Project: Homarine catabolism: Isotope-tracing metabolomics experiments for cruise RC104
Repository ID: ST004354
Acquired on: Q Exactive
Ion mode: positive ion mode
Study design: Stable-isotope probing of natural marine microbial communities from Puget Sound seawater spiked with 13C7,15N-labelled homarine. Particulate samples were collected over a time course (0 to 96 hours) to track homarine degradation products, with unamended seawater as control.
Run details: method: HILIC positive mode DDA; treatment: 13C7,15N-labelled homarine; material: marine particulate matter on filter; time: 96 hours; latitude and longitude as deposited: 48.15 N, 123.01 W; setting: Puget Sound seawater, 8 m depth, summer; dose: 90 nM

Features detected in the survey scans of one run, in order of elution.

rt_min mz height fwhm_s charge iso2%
20.51 101.108 1.2e4 39 - -
20.54 202.921 9.0e3 123 - -
20.56 115.095 1.0e4 159 - -
20.56 197.017 9.9e3 15 - -
20.56 319.114 8.7e3 55 - -
20.58 196.975 7.8e3 5 - -
20.61 119.040 3.9e4 165 - -
20.61 142.003 1.1e4 51 - -
20.61 179.054 9.3e3 26 - -
20.65 180.073 9.1e3 44 - -
20.65 348.976 7.9e3 24 - -
20.65 289.958 7.7e3 57 - -
20.67 165.064 3.8e4 14 - -
20.67 115.060 8.0e3 17 - -
20.70 260.912 9.0e3 26 - -
20.72 142.048 1.6e4 22 - -
20.72 140.017 8.9e3 119 - -
20.74 91.029 1.4e4 35 - -
20.74 199.169 9.3e3 94 - -
20.74 141.005 8.8e3 28 - -
20.74 181.162 7.8e3 46 - -
20.74 438.997 7.8e3 40 - -
20.77 187.126 8.9e3 47 - -
20.77 495.882 8.2e3 33 - -
20.79 111.541 8.9e3 11 - -
20.79 240.985 7.7e3 15 - -
20.81 202.997 8.5e3 35 - -
20.81 178.122 8.4e3 10 - -
20.86 102.013 9.3e3 7 - -
20.86 186.036 8.6e3 241 - -
20.89 151.131 8.8e3 28 - -
20.91 345.915 1.1e4 144 - -
20.91 101.035 9.7e3 94 - -
20.91 196.975 9.6e3 18 - -
20.91 123.394 9.6e3 20 - -
20.91 88.113 8.8e3 71 - -
20.91 100.051 8.2e3 126 - -
20.91 121.973 8.1e3 17 - -
20.91 242.995 8.0e3 20 - -
20.93 156.982 2.3e4 48 - -
